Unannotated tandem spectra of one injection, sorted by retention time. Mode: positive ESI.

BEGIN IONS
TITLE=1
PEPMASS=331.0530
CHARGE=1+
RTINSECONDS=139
287.138 100
269.111 24
225.175 12
273.093 4
253.186 4
198.069 3
271.232 3
243.143 2
143.013 2
END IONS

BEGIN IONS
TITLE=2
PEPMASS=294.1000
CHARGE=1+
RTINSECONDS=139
160.077 100
161.055 72
132.098 17
248.127 10
133.099 10
247.099 7
END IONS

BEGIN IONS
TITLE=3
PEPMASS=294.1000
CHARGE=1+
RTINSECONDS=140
160.063 100
161.034 54
132.081 17
248.112 8
133.087 7
247.154 7
END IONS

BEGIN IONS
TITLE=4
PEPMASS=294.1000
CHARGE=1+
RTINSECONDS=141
160.080 100
161.060 79
132.071 20
248.148 12
133.078 11
247.076 6
END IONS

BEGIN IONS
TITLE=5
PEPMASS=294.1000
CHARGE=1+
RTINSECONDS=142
160.092 100
161.074 77
132.111 18
248.150 11
133.104 9
247.154 6
END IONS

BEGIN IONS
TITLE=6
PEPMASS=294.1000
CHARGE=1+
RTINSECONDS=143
160.075 100
161.060 78
132.101 18
248.106 12
133.118 10
247.131 7
END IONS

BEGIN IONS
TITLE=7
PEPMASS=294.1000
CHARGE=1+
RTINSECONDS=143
160.062 100
161.042 73
132.072 19
248.134 11
133.074 9
247.140 7
END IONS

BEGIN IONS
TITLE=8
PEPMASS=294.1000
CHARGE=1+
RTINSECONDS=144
160.030 100
161.041 69
132.070 18
248.119 10
133.067 8
247.120 7
END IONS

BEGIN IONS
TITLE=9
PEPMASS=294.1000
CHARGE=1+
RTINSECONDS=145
160.103 100
161.073 69
132.135 18
248.164 11
133.131 9
247.144 7
END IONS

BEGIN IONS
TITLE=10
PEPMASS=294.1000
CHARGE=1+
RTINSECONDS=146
160.081 100
161.055 79
132.105 18
248.175 12
133.092 10
247.160 6
END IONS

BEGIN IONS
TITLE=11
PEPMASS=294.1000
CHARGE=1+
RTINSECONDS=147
160.053 100
161.054 70
132.091 19
248.135 12
133.111 9
247.155 8
END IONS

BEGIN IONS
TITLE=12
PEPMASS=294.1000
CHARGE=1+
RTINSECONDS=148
160.100 100
161.078 79
132.078 18
248.136 12
133.090 11
247.130 6
END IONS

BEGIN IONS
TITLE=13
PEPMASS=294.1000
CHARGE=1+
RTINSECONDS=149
160.123 100
161.096 65
132.135 17
248.170 10
133.132 9
247.158 6
END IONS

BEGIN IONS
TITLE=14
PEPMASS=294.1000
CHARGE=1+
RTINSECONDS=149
160.077 100
161.066 52
132.067 17
248.099 8
133.067 7
247.142 7
END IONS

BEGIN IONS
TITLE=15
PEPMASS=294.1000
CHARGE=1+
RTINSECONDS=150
160.071 100
161.067 75
132.112 19
248.116 11
133.087 10
247.167 7
END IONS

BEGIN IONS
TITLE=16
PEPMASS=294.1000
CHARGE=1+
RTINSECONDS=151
160.082 100
161.028 50
132.066 17
248.117 7
247.117 7
133.080 6
END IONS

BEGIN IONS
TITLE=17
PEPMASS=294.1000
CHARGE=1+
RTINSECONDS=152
160.015 100
161.033 63
132.085 19
248.139 11
133.079 8
247.109 7
END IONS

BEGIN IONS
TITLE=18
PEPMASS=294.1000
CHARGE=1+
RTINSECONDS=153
160.066 100
161.064 59
132.104 18
248.139 8
133.084 7
247.132 7
END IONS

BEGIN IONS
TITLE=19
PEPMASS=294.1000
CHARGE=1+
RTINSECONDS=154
160.042 100
161.063 74
132.105 17
248.142 12
133.104 10
247.150 6
END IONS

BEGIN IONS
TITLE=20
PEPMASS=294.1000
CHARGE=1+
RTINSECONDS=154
160.085 100
161.087 63
132.104 19
248.161 10
133.101 8
247.155 7
END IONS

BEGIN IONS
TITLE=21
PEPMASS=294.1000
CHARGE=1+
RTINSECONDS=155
160.051 100
161.072 71
132.088 18
248.096 11
133.065 8
247.079 7
END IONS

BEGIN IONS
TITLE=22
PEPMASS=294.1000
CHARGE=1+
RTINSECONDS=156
160.083 100
161.051 73
132.090 18
248.137 11
133.089 9
247.151 6
END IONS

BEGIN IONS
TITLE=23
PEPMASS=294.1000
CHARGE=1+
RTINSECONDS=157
160.113 100
161.087 62
132.131 19
248.194 10
133.127 9
247.185 7
END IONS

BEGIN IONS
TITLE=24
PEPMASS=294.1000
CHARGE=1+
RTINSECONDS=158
160.032 100
161.041 50
132.056 18
247.151 8
248.115 8
133.081 7
END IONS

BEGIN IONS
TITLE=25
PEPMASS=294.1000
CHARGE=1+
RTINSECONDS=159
160.100 100
161.049 76
132.097 20
248.115 12
133.091 9
247.148 7
END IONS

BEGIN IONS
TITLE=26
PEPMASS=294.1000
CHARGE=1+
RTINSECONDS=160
160.027 100
161.047 76
132.107 18
248.125 12
133.054 10
247.145 7
END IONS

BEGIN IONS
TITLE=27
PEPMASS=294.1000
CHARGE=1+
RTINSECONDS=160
160.095 100
161.090 54
132.097 18
247.146 8
248.176 7
133.114 7
END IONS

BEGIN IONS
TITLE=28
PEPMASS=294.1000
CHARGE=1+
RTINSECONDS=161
160.102 100
161.084 63
132.145 18
248.194 10
133.132 7
247.185 7
END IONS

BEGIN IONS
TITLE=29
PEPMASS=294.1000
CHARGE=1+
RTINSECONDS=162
160.070 100
161.046 71
132.083 17
133.087 9
248.125 9
247.104 7
END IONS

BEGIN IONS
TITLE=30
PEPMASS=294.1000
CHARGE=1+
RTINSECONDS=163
160.074 100
161.072 69
132.107 19
248.089 12
133.080 9
247.185 7
END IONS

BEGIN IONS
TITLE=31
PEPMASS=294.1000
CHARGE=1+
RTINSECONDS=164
160.071 100
161.037 71
132.106 18
248.132 11
133.072 9
247.113 6
END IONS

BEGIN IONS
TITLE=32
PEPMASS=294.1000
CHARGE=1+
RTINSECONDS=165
160.064 100
161.051 49
132.087 17
247.160 9
248.132 8
133.111 6
END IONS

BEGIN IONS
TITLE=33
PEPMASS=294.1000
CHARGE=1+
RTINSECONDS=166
160.058 100
161.071 75
132.106 19
248.164 11
133.105 10
247.138 6
END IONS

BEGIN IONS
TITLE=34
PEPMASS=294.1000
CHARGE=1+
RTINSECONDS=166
160.084 100
161.063 78
132.100 17
248.147 12
133.101 11
247.173 5
END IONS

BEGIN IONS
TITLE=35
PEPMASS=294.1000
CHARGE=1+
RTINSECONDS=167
160.107 100
161.073 71
132.090 18
248.148 10
133.132 10
247.155 7
END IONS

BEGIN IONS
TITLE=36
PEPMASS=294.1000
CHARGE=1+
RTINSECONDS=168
160.061 100
161.039 63
132.077 19
248.135 8
133.051 8
247.110 7
END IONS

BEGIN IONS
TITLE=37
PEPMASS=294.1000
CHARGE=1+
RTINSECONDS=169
160.071 100
161.078 72
132.085 18
248.144 12
133.096 8
247.137 6
END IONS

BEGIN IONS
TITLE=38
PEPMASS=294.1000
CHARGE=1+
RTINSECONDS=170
160.044 100
161.058 57
132.104 17
248.133 9
247.155 7
133.081 7
END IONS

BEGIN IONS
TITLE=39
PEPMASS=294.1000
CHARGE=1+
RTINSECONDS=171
160.101 100
161.068 74
132.124 19
248.178 13
133.116 9
247.132 6
END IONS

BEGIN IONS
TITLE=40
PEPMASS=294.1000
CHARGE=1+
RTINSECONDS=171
160.090 100
161.054 75
132.097 20
248.136 13
133.094 10
247.173 7
END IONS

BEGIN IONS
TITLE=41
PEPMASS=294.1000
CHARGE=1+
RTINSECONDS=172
160.059 100
161.038 53
132.069 17
248.128 9
247.127 8
133.068 5
END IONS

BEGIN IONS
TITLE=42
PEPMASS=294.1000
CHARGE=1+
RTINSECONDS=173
160.085 100
161.074 73
132.101 17
248.122 11
133.091 10
247.154 7
END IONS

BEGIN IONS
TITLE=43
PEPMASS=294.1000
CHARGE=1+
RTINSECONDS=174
160.113 100
161.102 73
132.095 18
248.193 11
133.128 9
247.136 6
END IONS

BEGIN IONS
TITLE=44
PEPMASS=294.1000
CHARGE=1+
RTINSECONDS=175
160.086 100
161.036 76
132.081 19
248.132 11
133.078 10
247.139 6
END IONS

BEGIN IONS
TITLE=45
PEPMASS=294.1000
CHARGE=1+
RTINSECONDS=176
160.101 100
161.092 78
132.097 17
248.157 12
133.102 9
247.167 7
END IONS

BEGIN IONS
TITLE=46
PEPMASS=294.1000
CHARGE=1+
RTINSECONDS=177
160.077 100
161.065 66
132.094 19
248.126 11
133.081 8
247.097 7
END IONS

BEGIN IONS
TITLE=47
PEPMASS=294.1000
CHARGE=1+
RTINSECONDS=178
160.053 100
161.048 77
132.092 18
248.137 12
133.097 10
247.128 6
END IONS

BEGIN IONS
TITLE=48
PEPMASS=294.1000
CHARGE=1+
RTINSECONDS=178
160.099 100
161.075 73
132.108 18
248.138 12
133.109 10
247.168 6
END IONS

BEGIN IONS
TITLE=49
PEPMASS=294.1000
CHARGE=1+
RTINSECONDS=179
160.049 100
161.043 60
132.059 18
248.092 11
133.078 8
247.144 6
END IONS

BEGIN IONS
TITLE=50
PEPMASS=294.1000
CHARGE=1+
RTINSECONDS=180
160.091 100
161.065 59
132.111 19
248.181 10
133.094 7
247.156 7
END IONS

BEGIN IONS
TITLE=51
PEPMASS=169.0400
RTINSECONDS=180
141.029 100
152.035 40
126.077 11
151.110 8
142.100 4
123.152 3
109.140 2
END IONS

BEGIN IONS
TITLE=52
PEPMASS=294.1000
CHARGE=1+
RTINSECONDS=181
160.055 100
161.044 59
132.079 17
248.256 9
247.122 7
133.156 7
END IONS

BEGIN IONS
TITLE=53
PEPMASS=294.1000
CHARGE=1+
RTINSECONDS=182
160.107 100
161.070 66
132.108 17
248.138 10
133.086 9
247.107 6
END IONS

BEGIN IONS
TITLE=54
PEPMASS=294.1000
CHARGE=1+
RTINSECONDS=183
160.096 100
161.077 72
132.128 19
248.167 12
133.131 9
247.163 6
END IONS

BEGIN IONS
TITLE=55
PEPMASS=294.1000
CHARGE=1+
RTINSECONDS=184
160.062 100
161.038 45
132.053 17
247.132 7
248.154 7
133.097 6
END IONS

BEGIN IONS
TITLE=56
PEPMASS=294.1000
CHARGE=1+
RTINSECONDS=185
160.079 100
161.065 51
132.076 18
248.177 8
247.148 8
133.089 7
END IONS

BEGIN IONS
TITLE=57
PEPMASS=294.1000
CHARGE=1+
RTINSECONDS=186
160.082 100
161.044 58
132.102 18
248.143 9
133.097 8
247.138 8
END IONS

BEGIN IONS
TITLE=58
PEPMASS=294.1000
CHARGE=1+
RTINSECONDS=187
160.068 100
161.048 54
132.091 17
248.165 8
247.154 7
133.060 7
END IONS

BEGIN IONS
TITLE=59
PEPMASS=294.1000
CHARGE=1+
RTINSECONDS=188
160.084 100
161.063 45
132.092 17
248.147 9
247.135 7
133.100 7
END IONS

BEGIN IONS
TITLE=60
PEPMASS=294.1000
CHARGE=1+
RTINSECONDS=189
160.044 100
161.042 63
132.075 17
248.111 11
133.063 8
247.109 7
END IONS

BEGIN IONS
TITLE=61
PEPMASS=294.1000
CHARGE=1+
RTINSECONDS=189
160.129 100
161.093 68
132.128 17
248.192 11
133.125 8
247.157 8
END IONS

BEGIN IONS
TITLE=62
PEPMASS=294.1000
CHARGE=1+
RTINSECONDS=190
160.094 100
161.060 47
132.138 16
248.207 8
247.149 8
133.140 6
END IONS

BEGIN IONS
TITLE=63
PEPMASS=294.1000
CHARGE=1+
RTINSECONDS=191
160.109 100
161.107 56
132.127 17
248.174 9
247.161 8
133.118 7
END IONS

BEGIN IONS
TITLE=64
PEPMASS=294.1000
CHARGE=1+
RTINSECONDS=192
160.079 100
161.066 77
132.104 18
248.149 11
133.110 10
247.154 6
END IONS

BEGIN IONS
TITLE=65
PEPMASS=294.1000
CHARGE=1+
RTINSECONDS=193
160.094 100
161.061 70
132.109 18
248.148 11
133.071 10
247.146 7
END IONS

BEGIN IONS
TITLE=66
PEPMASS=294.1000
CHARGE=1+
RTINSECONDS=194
160.071 100
161.062 75
132.116 18
248.149 12
133.077 9
247.124 7
END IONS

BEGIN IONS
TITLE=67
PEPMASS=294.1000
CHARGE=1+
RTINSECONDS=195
160.024 100
161.026 61
132.080 17
248.109 9
133.068 7
247.090 6
END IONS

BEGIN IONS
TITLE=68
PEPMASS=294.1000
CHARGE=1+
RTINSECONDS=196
160.085 100
161.060 57
132.104 19
248.117 10
133.098 8
247.158 8
END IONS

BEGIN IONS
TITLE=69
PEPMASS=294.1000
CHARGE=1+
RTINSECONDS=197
160.035 100
161.023 72
132.083 18
248.118 11
133.061 9
247.129 7
END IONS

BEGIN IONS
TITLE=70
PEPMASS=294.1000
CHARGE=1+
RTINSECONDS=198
160.048 100
161.049 78
132.064 18
248.113 12
133.074 10
247.092 7
END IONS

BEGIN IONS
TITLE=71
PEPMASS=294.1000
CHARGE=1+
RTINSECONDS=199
160.099 100
161.053 65
132.058 17
248.136 10
133.079 8
247.147 7
END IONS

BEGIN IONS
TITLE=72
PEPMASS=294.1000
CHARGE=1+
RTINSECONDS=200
160.070 100
161.041 47
132.072 17
248.092 7
247.132 7
133.078 6
END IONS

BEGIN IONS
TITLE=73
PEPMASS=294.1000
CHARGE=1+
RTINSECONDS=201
160.081 100
161.050 82
132.078 17
248.141 13
133.093 10
247.105 7
END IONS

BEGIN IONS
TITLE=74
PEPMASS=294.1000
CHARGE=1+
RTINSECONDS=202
160.071 100
161.062 46
132.106 17
247.153 8
248.152 8
133.090 5
END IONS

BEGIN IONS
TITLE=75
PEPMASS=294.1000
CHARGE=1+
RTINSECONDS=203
160.080 100
161.064 71
132.082 19
248.153 11
133.095 10
247.145 6
END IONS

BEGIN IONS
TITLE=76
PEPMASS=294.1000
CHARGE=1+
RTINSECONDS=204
160.064 100
161.032 73
132.078 19
248.131 11
133.073 10
247.091 7
END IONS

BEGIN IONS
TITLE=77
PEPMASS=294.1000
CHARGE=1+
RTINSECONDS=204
160.069 100
161.068 60
132.104 17
248.138 9
133.118 8
247.105 7
END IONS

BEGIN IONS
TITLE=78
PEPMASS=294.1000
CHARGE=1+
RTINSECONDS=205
160.053 100
161.029 44
132.096 16
247.097 8
248.117 7
133.085 6
END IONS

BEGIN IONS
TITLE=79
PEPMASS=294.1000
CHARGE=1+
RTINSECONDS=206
160.090 100
161.069 71
132.110 18
248.147 12
133.081 9
247.139 7
END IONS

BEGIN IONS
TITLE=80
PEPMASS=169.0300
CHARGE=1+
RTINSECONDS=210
141.069 100
152.019 34
126.044 10
142.125 5
151.066 5
152.951 2
125.011 2
END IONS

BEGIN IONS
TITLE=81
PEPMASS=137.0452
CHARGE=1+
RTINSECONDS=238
118.995 100
109.146 28
120.080 16
95.092 14
93.102 7
91.122 6
81.087 6
79.111 3
END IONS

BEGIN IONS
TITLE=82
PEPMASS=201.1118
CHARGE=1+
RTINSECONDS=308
183.100 100
129.104 96
111.082 27
147.036 6
101.112 4
165.121 3
155.086 2
169.124 2
END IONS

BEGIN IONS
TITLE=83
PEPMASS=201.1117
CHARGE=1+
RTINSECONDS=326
183.108 100
129.102 96
111.099 27
147.068 7
169.032 3
155.068 2
END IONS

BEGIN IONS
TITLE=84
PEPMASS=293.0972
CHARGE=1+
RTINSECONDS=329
132.150 100
247.160 61
249.069 4
275.187 3
END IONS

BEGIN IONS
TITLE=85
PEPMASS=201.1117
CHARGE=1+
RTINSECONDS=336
183.083 100
129.041 97
111.067 28
147.019 7
101.121 4
155.108 3
165.101 3
153.044 3
169.015 2
END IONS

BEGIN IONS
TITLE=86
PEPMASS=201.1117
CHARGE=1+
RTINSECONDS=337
183.067 100
129.047 97
111.064 30
147.044 7
101.098 4
169.070 3
165.069 3
173.132 2
END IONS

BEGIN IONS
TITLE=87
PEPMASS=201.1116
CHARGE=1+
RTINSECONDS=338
183.106 100
129.067 96
111.084 29
147.083 7
101.072 4
169.068 2
165.097 2
155.058 2
END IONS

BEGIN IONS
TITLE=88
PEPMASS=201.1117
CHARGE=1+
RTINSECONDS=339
129.082 100
183.083 98
111.068 30
147.044 7
101.102 4
155.026 3
165.144 3
169.001 2
153.111 2
173.083 2
157.089 2
END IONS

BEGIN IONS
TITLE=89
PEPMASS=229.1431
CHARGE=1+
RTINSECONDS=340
211.152 100
147.051 45
129.101 38
193.139 12
111.119 7
142.070 7
141.090 4
101.132 3
END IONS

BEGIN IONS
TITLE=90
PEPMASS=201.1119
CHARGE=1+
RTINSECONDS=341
183.074 100
129.067 98
111.097 31
147.080 6
101.069 5
155.093 3
165.132 3
153.133 2
169.042 2
END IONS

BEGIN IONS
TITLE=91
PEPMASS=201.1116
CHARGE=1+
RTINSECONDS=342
129.110 100
183.135 96
111.132 31
147.124 8
169.043 3
165.096 3
153.145 2
155.128 2
END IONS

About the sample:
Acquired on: LTQ Orbitrap Velos (Thermo Scientific)
Run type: pooled QC
Dataset: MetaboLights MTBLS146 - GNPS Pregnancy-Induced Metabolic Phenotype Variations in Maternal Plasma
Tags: Homo sapiens
Repository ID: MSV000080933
